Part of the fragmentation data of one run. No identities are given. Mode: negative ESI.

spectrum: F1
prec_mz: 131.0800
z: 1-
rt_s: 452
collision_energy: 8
mzs: [131.0803, 115.9156, 115.0008, 107.0352]
intensities: [100, 8, 22, 12]

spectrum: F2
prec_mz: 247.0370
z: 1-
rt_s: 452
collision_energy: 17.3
mzs: [192.0023, 187.0839, 180.0082, 179.9896, 162.0147, 155.9608, 129.0154, 125.9222, 121.0244, 119.0138, 116.0544, 111.0053, 110.9467, 106.0147]
intensities: [92, 51, 72, 48, 65, 58, 43, 20, 98, 62, 21, 100, 47, 20]

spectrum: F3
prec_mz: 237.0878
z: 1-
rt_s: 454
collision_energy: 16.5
mzs: [237.0869, 235.0565, 221.0776, 106.9770]
intensities: [100, 3, 3, 3]

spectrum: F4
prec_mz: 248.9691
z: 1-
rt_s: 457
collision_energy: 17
mzs: [248.9684, 232.0428, 221.9811, 206.1320, 192.9539, 187.2173, 187.0363, 181.0483, 154.9418, 134.0358, 124.0072, 120.9858, 120.0417]
intensities: [100, 2, 1, 1, 2, 1, 2, 1, 3, 1, 5, 3, 3]

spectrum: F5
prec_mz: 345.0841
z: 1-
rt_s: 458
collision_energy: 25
mzs: [345.0834, 292.0985, 289.8466, 288.0245, 288.0008, 285.0384, 283.1615, 266.9844, 257.9343, 253.0335, 246.9773, 244.0584, 238.0401, 232.9670, 228.1279, 226.0453, 225.0617, 225.0304, 210.0420, 182.0794, 181.0521, 180.0371, 150.0136, 147.0270, 124.9862, 119.0147, 115.0499, 111.0347]
intensities: [100, 12, 12, 12, 11, 9, 9, 16, 22, 20, 16, 9, 25, 10, 17, 10, 12, 12, 18, 14, 13, 17, 25, 33, 19, 65, 39, 14]

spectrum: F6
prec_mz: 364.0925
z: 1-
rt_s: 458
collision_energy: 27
mzs: [295.0103, 245.0026, 223.0502, 207.0299, 206.0238, 189.0608, 163.0224, 154.0620, 146.0574, 137.0309, 137.0031, 134.0313, 133.0264, 132.0192, 131.0062, 130.0038, 129.0090, 120.0416, 119.0471, 118.0295, 116.9940, 110.9991, 105.0311]
intensities: [6, 6, 13, 7, 25, 6, 9, 10, 14, 4, 13, 5, 28, 11, 7, 6, 100, 15, 4, 7, 4, 8, 8]

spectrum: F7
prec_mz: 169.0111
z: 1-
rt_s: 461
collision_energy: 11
mzs: [169.0124, 144.0404, 143.0224, 136.8562, 134.8621, 132.8662, 126.0243, 125.0221, 124.0148, 124.0035]
intensities: [28, 6, 9, 5, 30, 6, 29, 100, 7, 8]

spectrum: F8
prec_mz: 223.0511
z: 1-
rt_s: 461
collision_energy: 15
mzs: [205.9941, 190.0004, 189.0225, 181.0712, 177.9958, 176.0315, 172.0358, 162.0010, 151.0214, 146.0563, 134.0334, 133.0264, 132.0193, 131.0330, 129.0095, 121.0457, 119.0173, 112.9845, 111.0017, 108.9859, 105.0313, 105.0169, 104.0273]
intensities: [10, 19, 23, 31, 26, 10, 54, 21, 10, 35, 10, 64, 33, 6, 100, 20, 12, 19, 8, 22, 67, 10, 43]

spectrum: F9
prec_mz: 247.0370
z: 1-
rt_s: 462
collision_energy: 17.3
mzs: [231.0904, 229.0400, 210.9633, 205.0118, 194.9739, 192.9587, 178.0196, 177.0371, 177.0233, 175.0396, 151.0256, 151.0042, 130.9891, 129.0358]
intensities: [17, 22, 57, 40, 41, 68, 100, 19, 41, 26, 19, 20, 72, 29]

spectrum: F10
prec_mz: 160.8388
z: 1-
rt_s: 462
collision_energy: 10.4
mzs: [160.8382, 145.8834, 140.9263, 129.0318, 119.0480, 119.0075, 118.0282, 117.0304, 116.0206, 106.0399]
intensities: [100, 57, 12, 17, 35, 6, 56, 35, 7, 28]

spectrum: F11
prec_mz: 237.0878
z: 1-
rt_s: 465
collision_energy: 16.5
mzs: [237.0870, 235.0532, 219.0380, 218.8884, 216.9833, 216.9052, 207.0753, 195.0403, 193.0591, 182.0132, 179.0425, 178.0657, 176.9756, 169.0115, 156.0302, 136.0054, 133.0620, 118.0204, 115.8514, 112.0486, 106.9741]
intensities: [100, 1, 2, 2, 5, 2, 4, 4, 4, 2, 1, 4, 1, 2, 3, 3, 4, 1, 1, 1, 1]

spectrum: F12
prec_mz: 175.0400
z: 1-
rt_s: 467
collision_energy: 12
mzs: [175.0404, 159.8900, 147.0238, 145.0273, 138.9290, 136.9990, 136.9330, 132.9895, 130.0463, 128.9957, 121.0208, 120.0118, 119.0126, 113.0026, 104.9990, 103.0211, 101.0026]
intensities: [100, 3, 1, 1, 19, 6, 7, 2, 3, 3, 4, 2, 12, 5, 3, 2, 23]

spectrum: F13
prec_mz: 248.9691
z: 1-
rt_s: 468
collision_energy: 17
mzs: [248.9685, 230.9852, 217.9827, 216.8597, 209.0187, 186.9754, 176.0019, 149.0586, 133.0661, 132.9531, 116.9941, 113.0378, 110.0278]
intensities: [100, 2, 3, 3, 3, 3, 2, 4, 4, 1, 2, 6, 3]

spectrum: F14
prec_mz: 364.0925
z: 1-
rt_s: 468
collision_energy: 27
mzs: [351.1857, 323.0626, 320.0771, 274.0071, 264.9796, 230.9765, 207.0263, 206.0239, 204.0298, 188.0140, 173.0231, 154.9881, 150.0175, 147.0555, 144.0402, 138.0045, 133.0495, 133.0261, 130.0106, 129.0092, 123.0797, 121.0216, 120.0431, 119.0215, 119.0105, 111.0061, 110.9833, 105.0314]
intensities: [7, 11, 8, 7, 8, 8, 11, 64, 6, 8, 15, 8, 8, 11, 7, 9, 13, 51, 18, 100, 9, 11, 17, 8, 17, 8, 8, 8]

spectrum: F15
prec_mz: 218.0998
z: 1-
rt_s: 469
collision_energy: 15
mzs: [218.1012, 205.1157, 203.8263, 202.8285, 201.8319, 199.8292, 198.9784, 194.0340, 184.8757, 175.0253, 167.8598, 166.8630, 154.9838, 150.9962, 147.8877, 147.0820, 146.0797, 132.9772, 130.0543, 129.0536, 117.0018, 116.0659]
intensities: [23, 5, 35, 14, 100, 10, 9, 9, 16, 11, 14, 61, 4, 12, 7, 28, 96, 6, 8, 5, 6, 17]

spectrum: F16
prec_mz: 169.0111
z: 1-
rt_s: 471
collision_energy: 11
mzs: [169.0113, 148.9830, 136.8571, 135.8758, 134.8631, 132.8650, 127.0736, 126.0230, 125.0219, 124.0142, 108.0211]
intensities: [20, 7, 22, 5, 34, 13, 9, 15, 100, 12, 6]

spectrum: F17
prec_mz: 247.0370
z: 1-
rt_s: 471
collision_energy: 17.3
mzs: [215.9530, 206.0415, 177.0632, 165.0381, 161.0206, 160.0486, 159.0457, 135.0045, 111.1117, 111.0082, 110.0552]
intensities: [92, 26, 32, 61, 66, 100, 70, 72, 22, 32, 81]

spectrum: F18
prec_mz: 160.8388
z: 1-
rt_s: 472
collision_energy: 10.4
mzs: [160.8389, 136.0382, 125.8953, 120.9881, 118.9189, 118.0282, 116.0094, 101.9600]
intensities: [100, 12, 15, 26, 13, 24, 4, 6]

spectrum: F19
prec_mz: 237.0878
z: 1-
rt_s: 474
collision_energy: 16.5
mzs: [237.0877, 220.1281, 220.0246, 219.9044, 218.9058, 216.9043, 211.1281, 208.0881, 198.8939, 197.1134, 195.1365, 194.0071, 186.9791, 183.0058, 182.0555, 178.0933, 178.0603, 175.0416, 169.0070, 166.0551, 165.0604, 160.0596, 151.0002, 137.0930, 120.9896, 116.0698, 108.0139, 106.9780]
intensities: [100, 5, 4, 2, 6, 6, 2, 2, 2, 4, 4, 3, 2, 2, 3, 2, 3, 11, 5, 2, 2, 13, 6, 3, 3, 5, 3, 9]

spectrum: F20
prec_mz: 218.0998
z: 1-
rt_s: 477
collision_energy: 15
mzs: [218.1013, 203.8309, 201.8314, 199.8240, 186.8649, 183.8595, 175.0396, 168.8577, 166.8573, 147.8891, 147.0837, 146.0768, 132.0113, 131.9953, 131.8997, 129.0536, 120.0190, 117.0694, 116.0694, 111.0418]
intensities: [7, 10, 71, 6, 8, 7, 5, 9, 20, 4, 24, 100, 8, 11, 13, 10, 7, 9, 25, 13]

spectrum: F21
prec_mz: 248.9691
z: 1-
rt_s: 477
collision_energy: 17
mzs: [248.9684, 224.0304, 207.0649, 189.0080, 119.0482, 119.0176]
intensities: [100, 3, 2, 2, 2, 1]

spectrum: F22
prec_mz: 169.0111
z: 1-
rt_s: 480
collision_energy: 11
mzs: [169.0087, 134.8629, 132.8651, 126.0268, 125.0217, 108.0195]
intensities: [31, 38, 23, 7, 100, 5]

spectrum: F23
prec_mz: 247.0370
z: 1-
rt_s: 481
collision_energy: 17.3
mzs: [203.1404, 199.9874, 198.9931, 198.0921, 196.0375, 192.9584, 190.1056, 190.0483, 189.0207, 185.0717, 176.0407, 175.0350, 166.9906, 160.8336, 159.9780, 153.0048, 138.0918, 123.0087, 121.0394, 101.0203]
intensities: [79, 67, 23, 19, 26, 75, 7, 40, 17, 71, 48, 25, 42, 100, 34, 27, 31, 45, 48, 20]

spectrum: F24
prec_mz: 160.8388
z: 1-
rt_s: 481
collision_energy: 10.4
mzs: [160.8388, 147.8917, 143.8879, 131.0253, 119.0405, 119.0100, 118.0250, 114.9954]
intensities: [100, 9, 16, 13, 19, 4, 43, 9]

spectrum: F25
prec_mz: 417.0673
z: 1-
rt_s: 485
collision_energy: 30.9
mzs: [399.9905, 352.9775, 331.0959, 330.0904, 329.0878, 300.0879, 238.0473, 209.0436, 146.0226, 137.0095, 119.0139, 118.0282, 107.0344, 106.0266]
intensities: [6, 5, 5, 35, 100, 9, 6, 11, 4, 6, 10, 6, 19, 5]

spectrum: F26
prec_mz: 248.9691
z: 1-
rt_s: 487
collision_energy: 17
mzs: [248.9683, 235.9938, 230.9991, 190.0502, 188.0329, 174.8508, 173.0324, 164.9800, 147.0766, 133.0284, 124.1584, 121.0258, 115.0400]
intensities: [100, 4, 4, 5, 1, 1, 3, 2, 2, 2, 2, 2, 3]

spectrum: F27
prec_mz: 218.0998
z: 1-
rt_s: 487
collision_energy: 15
mzs: [203.8285, 202.8279, 201.8324, 190.0102, 183.8450, 180.0638, 178.0237, 175.0350, 167.8413, 166.8599, 154.9765, 149.0255, 146.0785, 120.0874, 119.0301, 108.0211]
intensities: [18, 9, 100, 6, 5, 4, 6, 9, 8, 18, 4, 7, 51, 9, 18, 8]

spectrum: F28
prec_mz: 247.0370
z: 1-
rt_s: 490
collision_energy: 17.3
mzs: [219.9922, 218.9035, 210.9648, 199.9521, 188.0283, 185.0605, 184.0520, 175.0397, 175.0247, 165.9659, 162.0192, 152.0032, 128.0294, 126.9994, 123.0086, 119.0480, 119.0024]
intensities: [53, 90, 25, 44, 79, 37, 17, 64, 31, 52, 65, 100, 89, 41, 49, 71, 53]

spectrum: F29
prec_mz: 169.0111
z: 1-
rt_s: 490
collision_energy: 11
mzs: [169.0098, 136.9331, 136.8516, 134.8636, 132.8687, 131.0792, 127.0225, 126.0272, 126.0081, 125.0222, 124.0925, 124.0144, 112.9841, 100.0215]
intensities: [25, 5, 4, 23, 4, 5, 5, 10, 7, 100, 8, 12, 4, 5]

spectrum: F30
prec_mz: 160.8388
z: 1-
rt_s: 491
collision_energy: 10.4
mzs: [160.8424, 132.0313, 131.9958, 121.0394, 118.0259, 117.0509, 102.9641]
intensities: [26, 18, 9, 19, 100, 13, 21]

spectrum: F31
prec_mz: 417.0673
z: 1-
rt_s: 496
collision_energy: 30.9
mzs: [378.9702, 334.0053, 331.0899, 330.0883, 329.0879, 328.0444, 325.0047, 302.0861, 301.0935, 300.0872, 300.0346, 287.0808, 171.2141, 162.0672, 119.0144, 118.0280, 115.0664, 107.0362]
intensities: [4, 4, 6, 26, 100, 5, 4, 9, 9, 19, 5, 9, 5, 5, 10, 6, 7, 11]

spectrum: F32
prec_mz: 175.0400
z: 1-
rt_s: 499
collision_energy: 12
mzs: [175.0404, 171.0457, 159.8812, 158.9930, 158.9351, 158.8773, 156.9406, 154.9421, 145.0316, 138.9292, 137.0472, 136.9382, 134.0154, 133.8983, 133.0094, 132.9945, 130.9602, 119.0143, 113.0033, 111.0017, 105.0169, 103.0211, 102.9825, 101.0045]
intensities: [100, 3, 1, 6, 9, 1, 21, 14, 8, 21, 2, 5, 5, 8, 12, 5, 2, 19, 4, 4, 5, 4, 9, 9]

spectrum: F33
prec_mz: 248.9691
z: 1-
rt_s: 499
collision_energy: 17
mzs: [248.9678, 239.8501, 208.0972, 203.0759, 178.0700, 163.0368, 113.0211]
intensities: [100, 1, 1, 1, 2, 1, 1]

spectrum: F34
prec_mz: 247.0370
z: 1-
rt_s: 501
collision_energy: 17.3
mzs: [228.9865, 227.0134, 221.9975, 212.0075, 204.0596, 199.0137, 192.9591, 190.0340, 189.0239, 188.9986, 188.0137, 180.0316, 174.0552, 163.0357, 161.0191, 157.0627, 145.0399, 130.8895, 124.0378, 123.0076, 122.1162, 114.0488, 111.0787, 111.0011, 101.0235]
intensities: [64, 87, 31, 23, 18, 40, 95, 59, 26, 36, 38, 100, 53, 25, 40, 73, 53, 56, 25, 47, 10, 26, 85, 74, 40]

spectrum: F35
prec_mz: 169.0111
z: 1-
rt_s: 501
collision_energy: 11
mzs: [169.0094, 134.8631, 132.8672, 126.0277, 125.0212, 124.0111, 123.9955, 123.0053, 104.9921]
intensities: [23, 19, 8, 8, 100, 5, 8, 9, 7]

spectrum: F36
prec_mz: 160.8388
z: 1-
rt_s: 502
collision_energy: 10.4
mzs: [160.8386, 145.8882, 144.8680, 121.9991, 119.0124, 118.0262]
intensities: [100, 9, 5, 9, 21, 55]

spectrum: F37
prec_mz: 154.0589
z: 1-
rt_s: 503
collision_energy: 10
mzs: [154.0591, 137.0309, 136.9334, 126.0199, 109.0374, 109.0186]
intensities: [60, 17, 100, 11, 31, 10]

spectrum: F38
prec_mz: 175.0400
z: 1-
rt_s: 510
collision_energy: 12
mzs: [175.0403, 160.8909, 159.8774, 156.9407, 148.0198, 145.0273, 143.0132, 138.9288, 136.9332, 120.0150, 119.0144, 109.0141, 104.9963, 103.9101, 101.0070]
intensities: [100, 6, 12, 8, 5, 7, 6, 2, 12, 7, 22, 5, 6, 3, 15]

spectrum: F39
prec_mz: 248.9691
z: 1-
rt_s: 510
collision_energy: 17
mzs: [248.9688, 232.0657, 230.9986, 230.9189, 221.0419, 218.8999, 197.9533, 167.0618, 165.9878, 162.0152, 132.9732, 124.0129, 114.0339, 113.0026]
intensities: [100, 2, 2, 1, 2, 3, 2, 1, 1, 3, 2, 1, 1, 3]

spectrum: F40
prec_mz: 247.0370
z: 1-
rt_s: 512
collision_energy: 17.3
mzs: [228.9385, 220.0000, 205.1206, 192.9539, 178.8519, 175.0120, 163.0167, 135.9964, 119.0124, 116.9865, 113.0322]
intensities: [24, 16, 62, 61, 43, 22, 100, 74, 28, 36, 72]

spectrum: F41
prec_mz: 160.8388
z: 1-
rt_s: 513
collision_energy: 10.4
mzs: [160.8400, 147.8845, 118.9841, 118.0288]
intensities: [100, 8, 21, 21]

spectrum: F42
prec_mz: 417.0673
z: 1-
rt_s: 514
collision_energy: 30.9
mzs: [331.0936, 330.0915, 329.0867, 301.0757, 300.0842, 238.0460, 209.0447, 187.0601, 186.9603, 119.0121, 107.0355, 107.0105]
intensities: [4, 22, 100, 6, 8, 4, 10, 4, 6, 9, 10, 7]

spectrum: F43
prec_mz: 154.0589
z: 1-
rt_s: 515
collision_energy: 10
mzs: [154.0596, 138.9291, 137.9326, 137.0308, 136.9341, 125.0051, 118.8885, 110.0704, 110.0317, 109.0258, 108.0595]
intensities: [29, 13, 10, 48, 100, 4, 8, 12, 19, 13, 5]

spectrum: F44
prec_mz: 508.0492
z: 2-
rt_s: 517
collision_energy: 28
mzs: [842.1446, 841.1451, 840.1400, 839.1229, 812.1348, 811.1417, 796.1032, 769.1360, 511.2845, 448.9811, 420.5746, 420.0699, 414.5723, 414.0797, 407.0782, 406.0646, 405.5709, 404.1299, 384.9724, 366.5475, 346.0435, 340.1964, 295.0259, 291.5523, 254.9745, 250.9931, 228.5392, 136.0450]
intensities: [24, 70, 100, 11, 17, 7, 8, 8, 20, 7, 18, 39, 7, 8, 11, 16, 8, 7, 7, 9, 7, 9, 7, 11, 7, 8, 7, 7]

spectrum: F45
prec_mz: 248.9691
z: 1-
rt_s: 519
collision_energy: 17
mzs: [248.9678, 235.9831, 214.9961, 214.0244, 209.9963, 209.9610, 194.0914, 192.0023, 190.0484, 170.0497, 162.8579, 160.9618, 154.9361, 130.9785, 121.9952, 119.0480, 114.8907, 112.0475, 108.0436]
intensities: [100, 1, 1, 1, 4, 1, 2, 1, 4, 2, 2, 1, 3, 1, 4, 7, 1, 3, 2]

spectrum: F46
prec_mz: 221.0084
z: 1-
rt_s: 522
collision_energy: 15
mzs: [221.0077, 203.8295, 150.9848, 149.9889, 148.9882, 132.9754, 131.9759, 130.9766]
intensities: [29, 11, 12, 15, 100, 5, 5, 25]

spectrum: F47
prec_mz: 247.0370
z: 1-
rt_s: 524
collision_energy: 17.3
mzs: [233.0026, 208.9532, 200.0410, 188.0882, 175.0411, 168.0352, 159.0573, 158.8614, 156.9420, 146.0281, 143.0007, 130.9652, 108.0194]
intensities: [52, 56, 50, 23, 14, 33, 48, 100, 45, 20, 54, 53, 91]

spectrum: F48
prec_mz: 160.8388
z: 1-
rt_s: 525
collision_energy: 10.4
mzs: [160.8369, 156.1216, 144.8889, 136.0443, 125.8720, 118.0283]
intensities: [100, 15, 7, 4, 38, 30]

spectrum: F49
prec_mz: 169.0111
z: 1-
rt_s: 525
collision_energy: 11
mzs: [169.0088, 138.9287, 136.8633, 134.8615, 132.8615, 130.9716, 126.0242, 125.0212, 124.0121, 122.9900, 118.9986, 110.0147, 109.0368]
intensities: [24, 10, 14, 27, 31, 10, 42, 100, 9, 10, 4, 5, 5]

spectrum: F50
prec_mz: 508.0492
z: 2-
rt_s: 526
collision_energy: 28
mzs: [842.1392, 841.1470, 840.1377, 812.1443, 811.1379, 797.1580, 796.1492, 767.1437, 528.0694, 515.0294, 511.2832, 486.0767, 459.0740, 444.0879, 429.0576, 420.5763, 420.0714, 366.5344, 347.0348, 340.0652, 317.9865, 297.1427, 286.5202, 172.6752, 148.2321, 146.0270, 134.0196, 113.0215]
intensities: [13, 73, 100, 22, 18, 7, 18, 9, 8, 6, 72, 8, 7, 8, 7, 20, 54, 12, 7, 7, 6, 7, 7, 7, 7, 9, 7, 14]

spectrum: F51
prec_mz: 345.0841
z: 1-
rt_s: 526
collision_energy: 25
mzs: [345.0820, 315.0057, 310.9685, 309.1466, 307.9828, 289.0728, 288.0599, 273.1475, 254.0312, 253.0269, 251.9931, 248.9678, 245.0919, 240.9851, 238.9450, 237.0381, 226.0448, 225.0616, 210.9865, 150.0132, 134.0080, 124.0110, 122.9975, 121.0282, 119.0137, 116.9978, 116.0655, 112.0389]
intensities: [79, 11, 29, 13, 12, 11, 13, 15, 11, 27, 15, 38, 35, 12, 14, 15, 17, 35, 11, 17, 23, 20, 31, 35, 100, 14, 13, 23]

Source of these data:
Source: Homo sapiens
MS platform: Agilent 6550 QTOF
Clinical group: unexplained infertility
Material: follicular fluid
Method: HILIC negative mode
Run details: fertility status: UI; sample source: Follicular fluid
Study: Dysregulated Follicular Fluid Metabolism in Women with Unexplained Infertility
